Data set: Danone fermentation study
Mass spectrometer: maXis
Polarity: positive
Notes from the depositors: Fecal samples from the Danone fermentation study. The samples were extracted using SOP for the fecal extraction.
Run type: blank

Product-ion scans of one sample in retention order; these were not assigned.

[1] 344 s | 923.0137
923.0109/100 789.9891/54 677.9756/44 565.9633/19 247.9317/17 453.9480/13 321.9289/12 790.9967/9 678.9779/8 675.9783/7 245.9382/7 431.9485/6 657.9658/6 341.9343/5 566.9601/5 454.9363/4 655.9800/4 411.9404/4 545.9537/4 339.9413/4 433.9484/4 254.9659/4

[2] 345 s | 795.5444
795.5439/100 791.5848/7 792.6038/6 588.0014/3 292.2266/2 429.5018/2 256.9705/2 247.0859/2 321.1377/2 783.5467/2 479.2469/2 503.2146/2 482.7295/2 227.0981/2 365.0966/2 402.7479/2 407.9374/2 427.8816/2 604.4738/2 480.6993/2 775.5603/2 183.0199/2

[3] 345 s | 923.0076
923.0118/100 789.9908/46 677.9773/28 247.9314/14 565.9626/13 321.9289/11 453.9501/7 790.9989/6 250.9137/6 319.9315/6 433.9398/6 341.9347/5 245.9328/5 678.9721/5 563.9639/5 545.9523/4 246.9233/4 248.9187/4 299.9278/4 566.9489/3 657.9681/3 175.9896/3

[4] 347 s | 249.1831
249.1866/100 193.1201/29 194.1269/21 209.0381/5 234.1571/4 207.1256/4 107.0679/4 219.1133/3 233.0293/3 239.9520/3 107.0887/3 246.8747/3

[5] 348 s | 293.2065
291.1948/100 221.1183/69 271.9353/58 209.1563/55 274.1641/52 233.1002/45 83.0894/44 235.9732/39 161.1116/38 165.0695/38 278.1435/38 151.0359/34 195.1066/34 259.1567/33 273.2239/33 179.0209/31 132.9509/27 207.1338/27 97.0579/25 270.9323/25

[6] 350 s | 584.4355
242.2858/100 243.2885/19 425.8259/12 433.5291/10 178.2048/9 337.0999/9 523.2509/8 178.1247/8 284.1816/8 165.1240/7 488.3913/7 317.2235/7 581.7821/6 158.1240/6 267.1118/6 293.0424/5 355.0732/5 432.0738/5 452.9622/5 244.2817/5 447.1218/5 540.5209/5

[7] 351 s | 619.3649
619.3665/100 242.2818/30 337.1170/21 547.4992/12 573.3560/12 352.9440/12 616.3841/12 149.0599/11 203.1074/10 575.3487/10 193.9346/10 243.2965/10 285.9620/9 354.1917/9 137.1256/9 393.9634/8 243.9383/8 515.3210/8 602.9491/8 395.0235/8 542.8610/8 245.9407/7

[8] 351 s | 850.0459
808.0049/100 850.0431/28 809.0099/23 245.9371/13 675.9843/12 451.9532/8 809.9908/8 246.9209/6 543.9563/6 563.9607/5 807.8651/5 299.9314/5 695.9960/4 297.9449/4 694.0015/4

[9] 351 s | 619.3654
619.3681/100 242.2878/15 337.0973/12 617.3522/10 477.9892/9 341.8962/9 381.1686/8 553.2499/8 338.1100/8 592.0463/8 609.5449/7 331.2246/7 427.2470/7 155.0082/7 307.1891/7 277.0760/6 304.9107/6 330.8222/6 457.2792/6 573.3590/6 87.0459/6 354.8665/6

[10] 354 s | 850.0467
808.0023/100 850.0421/31 809.0014/13 675.9764/6 693.9895/4 248.9167/4 563.9656/4

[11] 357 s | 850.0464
808.0008/100 850.0405/41 809.0068/15 246.9159/7 245.9364/7 807.8917/6 563.9758/5

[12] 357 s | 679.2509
365.1367/100 337.1020/41 366.1367/22 338.1081/16 597.9465/8 337.2316/6 367.1327/5 243.0995/4 256.1510/4 496.2685/4

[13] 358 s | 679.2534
365.1361/100 337.1051/59 366.1391/31 338.1093/15 597.9482/13 514.1492/6 242.2833/5 642.5267/5 274.9229/4 248.2139/4

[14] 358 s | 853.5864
807.9993/100 853.5862/79 850.0439/23 808.9980/22 675.9874/12 655.9628/10 175.9871/8 212.9144/6 635.9865/6 810.0153/6 676.9864/5 851.0420/5 117.0901/5 773.0644/5 694.0042/4 319.9241/4 695.9874/4 243.9461/4

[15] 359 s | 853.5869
853.5864/100 807.9993/78 850.0457/42 808.9996/23 675.9785/8 849.6396/6 851.0403/6 850.6387/5 543.9645/5 299.9260/4 245.9425/4 277.9562/4 411.9433/4 254.9687/4 339.9409/4 402.9366/4 451.9549/4 564.9656/4 319.9319/4 234.9692/4 477.9687/3

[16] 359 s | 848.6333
808.0015/100 809.0011/18 848.6298/11 675.9869/7 807.9351/7 175.1352/6 117.0871/5 831.6165/4

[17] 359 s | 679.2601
365.1348/100 337.1009/38 366.1367/22 338.1053/11 597.9431/6

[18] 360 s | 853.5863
853.5867/100 807.9997/67 809.0052/16 850.0469/16 675.9802/6 655.9829/5 849.6314/4 563.9666/4 851.0685/3 693.9980/3 190.9693/3 807.8719/3 850.6321/3 810.9993/3 245.9395/3

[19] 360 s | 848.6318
808.0004/100 809.0038/28 848.6273/17 675.9705/13 117.0890/8 176.1390/8 299.9272/7 563.9828/6 175.1345/6 245.9335/6 451.9512/6 655.9712/4

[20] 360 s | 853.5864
853.5871/100 808.0023/56 850.0511/13 808.9963/11 245.9328/3 850.6192/3 809.9911/2 563.9650/2 675.9902/2

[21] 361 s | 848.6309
808.0001/100 848.6319/27 809.0189/12 117.0928/9 563.9633/8 676.9921/7 431.9561/6 693.9832/5 299.9296/4 451.9482/4

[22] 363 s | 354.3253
331.3076/100 131.0896/34 117.0743/27 78.0066/18 79.0601/17 334.1948/16 345.0254/16 77.0055/14 218.1223/13 332.3177/13 312.2867/12 313.2946/12 267.0175/11 147.0799/10 147.1255/9 97.0328/9 349.3092/9 137.0557/9 153.1554/9 293.1777/9 311.2738/9 75.0257/8

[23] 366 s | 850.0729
808.0052/100 809.0132/19 675.9787/11 248.9163/6 807.8962/5 656.9946/5 299.9304/5 543.9661/5 175.9930/4

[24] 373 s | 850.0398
807.9995/100 850.0432/53 809.0010/32 675.9763/9 563.9578/6 256.9651/6 543.9559/5 299.9348/5 359.9472/5 810.0247/4 391.9300/4 544.9515/4

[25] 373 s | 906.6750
906.6639/100 117.0884/73 903.5689/45 308.1049/41 820.3425/35 904.5796/32 700.6661/31 372.8760/29 176.1407/28 470.7927/28 863.1229/28 668.8414/27 488.7722/26 214.8964/24 416.8061/23 561.0237/23 842.9463/23 744.6396/22 865.0791/22 296.2603/21 536.5996/21 366.8196/20

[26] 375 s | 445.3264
117.0913/100 175.1317/72 146.1117/29 233.1799/23 108.0896/14 407.2907/14 291.2195/13 425.8314/12 195.1468/11 175.1040/10 193.1456/10 174.9829/9 204.1396/9 207.0095/9 368.2969/9 173.0968/9 171.0206/8 177.1367/8 367.2690/8 101.0865/7 209.0981/7 332.2174/7

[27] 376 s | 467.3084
467.3110/100 117.0915/7 101.0616/6 155.1842/6 81.0320/6 135.1034/6 175.1292/5 464.2888/5 233.1743/5 456.3015/4 271.1533/4 172.9470/4 138.0744/4 450.4636/3 331.2031/3 453.1884/3 305.1747/3 464.3189/3 286.1672/3 85.1018/3 101.0979/3 215.1475/3

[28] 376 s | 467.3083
467.3119/100 117.0909/12 81.0310/10 164.9251/7 300.0608/5 135.0860/5 166.8386/4 291.2125/4 186.1254/4 273.1746/3 320.1086/3 409.0107/3 464.8002/3 175.1270/3 313.2008/3 337.8537/3 465.2948/3 174.0090/3 403.2639/3 465.4708/3 216.1542/3 360.2460/3

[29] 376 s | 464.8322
186.1221/100 117.0875/73 463.2831/44 175.1381/39 423.3413/34 233.1751/29 301.0477/29 435.2739/27 422.3124/26 431.0930/26 215.1530/25 290.1680/25 331.2047/24 133.1000/23 81.0346/22 164.9327/22 225.0436/21 310.1559/21 118.0919/20 267.0952/20 235.1658/19 267.0193/19

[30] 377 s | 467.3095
467.3101/100 464.7976/7 407.2377/6 341.2961/5 390.2553/5 243.2041/5 154.0202/4 425.1879/4 163.1414/4 195.0051/4 191.1770/4 464.7185/4 151.0766/3 155.0322/3 331.1767/3 464.3002/3 292.9475/3 378.8875/3 398.2377/3 212.9483/3 374.8079/3 176.9729/3

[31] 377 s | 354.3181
331.3023/100 354.3185/44 332.3152/25 117.0731/20 349.2863/19 95.0166/18 349.3119/18 230.1398/17 313.2734/15 147.0799/14 316.1331/12 149.1378/12 89.0605/10 127.1000/10 233.0459/10 330.8557/10 77.0054/10 333.3124/10 293.2578/9 218.0787/9 240.1035/9 97.0972/9

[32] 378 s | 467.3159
447.2469/100 422.1892/90 375.0204/85 186.1206/80 283.0375/80 375.3956/80 164.9272/77 368.2369/75 313.2072/70 215.1172/68 308.8679/65 385.2912/65 171.0633/63 353.3920/63 438.2933/63 283.2574/60 380.0276/60 85.1050/57 181.0277/57 385.2054/57 389.2520/57 117.0872/55

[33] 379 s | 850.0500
807.9989/100 809.0051/34 850.0505/23 675.9745/19 543.9645/7 182.9692/6 563.9526/5 694.0066/4

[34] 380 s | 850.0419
807.9987/100 809.0025/27 850.0470/26 675.9799/13 245.9382/8 299.9255/7 655.9656/5 563.9927/5 695.9781/5 693.9924/4 583.9827/4

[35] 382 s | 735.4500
735.4519/100 689.4513/10 337.1027/10 425.2126/9 365.1325/7 87.0428/5 538.1757/4 205.0138/4 429.2377/4 252.1257/4 620.0016/4 732.5074/4 205.0362/4 365.1898/4 89.0540/4 421.2352/4 717.6196/4 732.6132/4 303.1443/3 407.7642/3 505.0335/3 338.1225/3

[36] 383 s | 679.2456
365.1352/100 337.1050/54 366.1411/30 597.9529/13 338.1063/12 367.1457/10 677.4166/10 339.1159/5 252.9704/5 281.2105/5 337.0706/5 353.9159/5 367.2659/5 467.2188/5 257.9943/4 599.9405/4

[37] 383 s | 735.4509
735.4496/100 689.4406/18 337.1066/11 365.1996/10 425.2221/10 732.5155/8 731.4957/7 217.0545/6 527.7551/6 631.4057/6 165.1906/6 337.2305/5 180.9571/5 262.9035/5 603.4454/5 733.3377/5 87.0404/4 177.1024/4 419.8244/4 539.9397/4 689.4015/4 467.1921/4

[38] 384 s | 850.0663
808.0019/100 808.9924/14 675.9762/12 810.0106/6 563.9612/5 523.9543/4

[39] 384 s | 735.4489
735.4531/100 689.4353/10 732.5095/10 421.2359/9 425.2205/9 452.0468/7 690.4609/6 337.0379/6 471.8083/6 402.2450/5 472.6510/5 733.6494/5 279.6992/5 471.0019/5 518.3387/5 151.0926/4 182.0812/4 198.0914/4 537.2307/4 695.1050/4 695.9691/4 703.0507/4

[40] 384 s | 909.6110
909.6096/100 906.6810/17 133.0943/11 313.1877/10 245.1162/9 394.8601/9 184.0725/9 367.1571/9 439.2278/9 81.0740/9 235.1826/9 357.2289/9 380.0785/9 478.8015/9 815.4373/9 906.5435/8 142.9531/8 461.2072/8 810.6804/8 907.5977/8 537.1450/8 805.5198/8

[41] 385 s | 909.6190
907.6794/100 906.6670/86 180.9020/81 284.8902/81 439.1136/81 837.3811/77 116.0755/70 264.2073/70 115.0730/67 142.9484/65 539.3323/65 559.8428/63 905.6631/63 588.9906/60 543.0599/58 559.1312/58 210.9070/51 349.2734/51 598.1352/51 855.4391/51 135.1051/49 514.9834/47

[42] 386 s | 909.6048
909.6061/100 523.3934/9 213.1680/9 901.6993/8 446.8189/8 262.9137/8 347.2449/8 240.0252/8 373.1960/8 559.0865/7 661.9603/7 89.0596/7 635.4053/7 720.1516/7 203.1205/6 216.9174/6 443.1500/6 860.9881/6 905.8420/6 906.6085/6 134.9263/6 294.1416/6

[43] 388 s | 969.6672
969.6720/100 640.8091/4 965.7021/4 229.0409/3 679.5587/3 966.6058/3 966.7258/3 791.1846/3 263.8687/3 698.1583/3 709.0132/3 967.7105/3 691.3571/2 283.1360/2 325.1951/2 332.8881/2 951.3737/2 464.0512/2 883.5912/2 660.6853/2 966.6831/2 445.2730/2

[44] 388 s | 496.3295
496.3322/100 494.5701/14 117.0867/10 233.1793/8 486.8344/7 228.9079/6 494.3163/5 248.9423/5 469.3290/5 444.6880/5 477.7883/5 186.1237/5 81.0549/4 291.7532/4 160.9915/4 322.8784/4 360.1643/4 242.2808/4 365.8706/4 493.3259/4 173.0226/4 291.2188/4

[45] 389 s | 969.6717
969.6702/100 965.7245/5 117.0946/4 966.7361/3 967.7411/3 540.8217/2 343.1569/2 388.2438/2 698.0608/2 543.2684/2 600.3502/2 815.6579/2 467.5582/2 848.3606/2 966.0466/2 557.8760/2 578.9208/2 587.0877/2 175.1325/2 904.0195/2 115.0752/2 653.0359/2

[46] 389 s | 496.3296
496.3286/100 494.5618/22 186.1208/13 485.3399/8 117.0954/8 493.3178/7 81.0318/6 487.3292/5 233.1737/5 320.1819/4 494.3222/4 493.8211/4 494.4473/4 177.9401/4 117.0719/4 279.2086/4 273.6955/4 415.2628/4 117.0545/3 152.1068/3 462.2068/3 215.0916/3

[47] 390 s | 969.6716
969.6677/100 965.7177/5 966.7073/4 967.7157/2 117.0932/2 448.3058/1 967.6041/1 414.8963/1 427.8604/1 437.2126/1 356.2730/1 109.0649/1 677.0240/1 198.9659/1 216.1674/1 510.7789/1 552.7283/1 567.4993/1 504.3003/1 558.1398/1 564.8413/1 753.9382/1

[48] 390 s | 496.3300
496.3307/100 494.5699/12 175.1325/8 215.1464/7 81.0302/6 485.3442/4 117.0907/4 244.1647/4 494.2293/4 186.1229/4 118.0924/3 447.2983/3 277.8682/3 296.1067/3 464.7996/2 488.3512/2 264.9746/2 176.1173/2 327.4044/2 255.1441/2 115.0752/2 308.7854/2

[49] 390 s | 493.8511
117.0890/100 186.1212/61 233.1702/54 175.1329/46 393.7726/33 480.2165/31 331.2145/27 486.3396/27 135.0897/26 317.9354/25 389.2432/25 101.0369/24 136.9378/24 371.0146/24 399.0761/24 373.1884/23 485.3296/22 197.0045/22 203.1178/22 215.1481/22 438.9500/20 99.0412/19

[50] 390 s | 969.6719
969.6721/100 965.7110/3 966.7198/3 965.5899/1 117.0873/1 175.1391/1 967.7189/1 778.5710/1 310.9181/1 424.8102/1 591.3767/1 115.0747/1 603.2035/1 355.9808/1 99.0785/1 515.0076/1 604.8916/1 678.3473/1 768.2190/1 924.9854/1 234.1834/1 484.7379/1

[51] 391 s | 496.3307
496.3315/100 117.0915/12 494.5666/10 215.1432/6 233.1781/5 493.3161/5 175.1304/5 244.1669/4 177.1135/3 183.1014/3 337.1025/3 460.3638/3 494.3224/3 436.2178/3 479.1924/3 206.1424/3 448.0354/3 488.3283/3 389.2558/3 81.0328/2 90.0658/2 129.0722/2

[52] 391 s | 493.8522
117.0915/100 186.1268/73 215.1421/73 81.0324/30 233.1751/29 452.9928/22 133.1025/22 115.0803/21 89.0615/20 135.1070/20 186.1031/20 201.1546/20 175.1315/20 331.2368/19 452.4406/19 302.2097/18 189.9926/17 366.0813/17 404.4567/17 408.0488/17 432.9700/17 255.1390/16

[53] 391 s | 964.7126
964.7111/100 117.0917/28 948.6831/15 233.1732/10 109.9801/9 523.3893/7 709.4777/7 855.8995/7 654.9976/7 202.1322/7 737.4590/7 183.1197/6 594.8007/6 187.1891/6 291.2180/6 337.0970/6 647.0909/6 805.4424/6 353.0609/6 420.2344/6 546.6958/6 911.5023/6

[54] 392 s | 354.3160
331.3041/100 354.3134/85 313.2900/61 332.3075/31 95.0160/19 349.3111/17 145.1051/13 111.1186/12 75.0252/11 117.0713/10 129.0691/10 93.0387/9 231.1421/9 147.0845/9 314.3000/8 321.0806/8 308.9120/8 291.2509/7 316.2956/7 109.0231/7 279.2217/7 319.7532/7

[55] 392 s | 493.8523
117.0897/100 186.1212/51 175.1325/48 81.0311/41 115.0719/41 429.2812/34 225.0512/31 215.1435/31 170.9141/29 491.4506/28 349.2496/27 166.1264/26 257.1971/26 469.0584/26 492.2206/24 229.0277/23 422.0280/23 215.0969/22 393.1202/22 394.0866/22 486.1786/22 99.0800/20

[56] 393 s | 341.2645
341.2676/100 163.0737/66 339.1119/24 105.0336/21 164.0618/6 152.1086/5 164.0818/5 203.1838/5 86.1025/5 188.1308/5 75.0255/4 123.1144/4 259.1152/4 317.7426/4 81.0674/4 281.1351/4 282.2598/4 323.9854/4 339.2000/4 339.2603/4 109.1039/4 197.0453/3

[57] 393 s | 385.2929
385.2923/100 383.2739/9 163.0054/6 195.1264/5 131.0520/5 187.1702/5 363.2227/5 342.2964/5 199.1679/5 250.1101/5 361.3009/5 383.2039/5 99.0438/4 197.1143/4 350.3064/4 107.0680/4 149.0937/4 123.1190/4 147.0658/3 261.0634/3 295.1937/3 320.1568/3

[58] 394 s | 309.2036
309.2053/100 240.1248/5 171.0098/5 307.1822/4 83.0881/4 307.2051/4 283.0147/4 268.2040/3 137.0149/3 86.0262/3 99.0435/3 250.2113/3 125.1332/3 149.0234/3 157.0154/3 248.9441/2 304.8514/2 111.0417/2 164.9293/2 307.1435/2 79.0187/2 139.0242/2

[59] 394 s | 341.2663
341.2658/100 163.0756/48 339.1153/28 105.0342/18 135.1160/4 164.0794/4 339.2154/4 339.2437/4 156.9805/4 259.0828/4 131.0541/4 163.0516/4 171.1776/3 268.2284/3 307.1819/3 217.1867/2 304.0925/2 339.0767/2

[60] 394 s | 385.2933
385.2899/100 383.3340/6 102.1009/6 383.2749/6 252.1564/6 264.9052/6 299.0538/6 269.2415/5 135.0470/5 213.0974/5 365.1302/5 198.9561/4 298.2597/4 327.0262/4 168.0522/4 151.0457/4 81.0716/4 177.1619/4 218.0181/4 209.0828/3 227.1246/3 321.1170/3

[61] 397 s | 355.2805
355.2825/100 331.3023/41 332.3066/29 313.2957/15 83.0857/7 75.0270/6 353.2154/5 312.2378/5 338.3405/5 349.3289/5 314.2881/4 145.1096/4 126.1428/4 181.1259/4 250.7615/4 353.2959/4 285.2755/4 77.0060/3 163.0966/3 195.2010/3 350.3329/3 117.0670/3

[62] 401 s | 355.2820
355.2813/100 331.3018/28 332.3056/7 131.0885/5 313.2946/5 349.3142/4 135.0816/3 314.2844/2 350.3104/2 333.2906/2 78.0041/2 117.0719/2 353.2862/1 95.0158/1

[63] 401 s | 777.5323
777.5359/100 693.9976/33 735.4846/14 415.2330/7 330.6577/7 694.9968/7 208.9723/7 736.0399/6 736.5280/6 773.4204/6 102.8476/6 190.9578/6 340.9203/5 265.1614/5 191.0201/5 216.1483/4 616.7702/4 225.1606/4 298.1586/4 521.9667/4 737.0002/4 416.2599/4
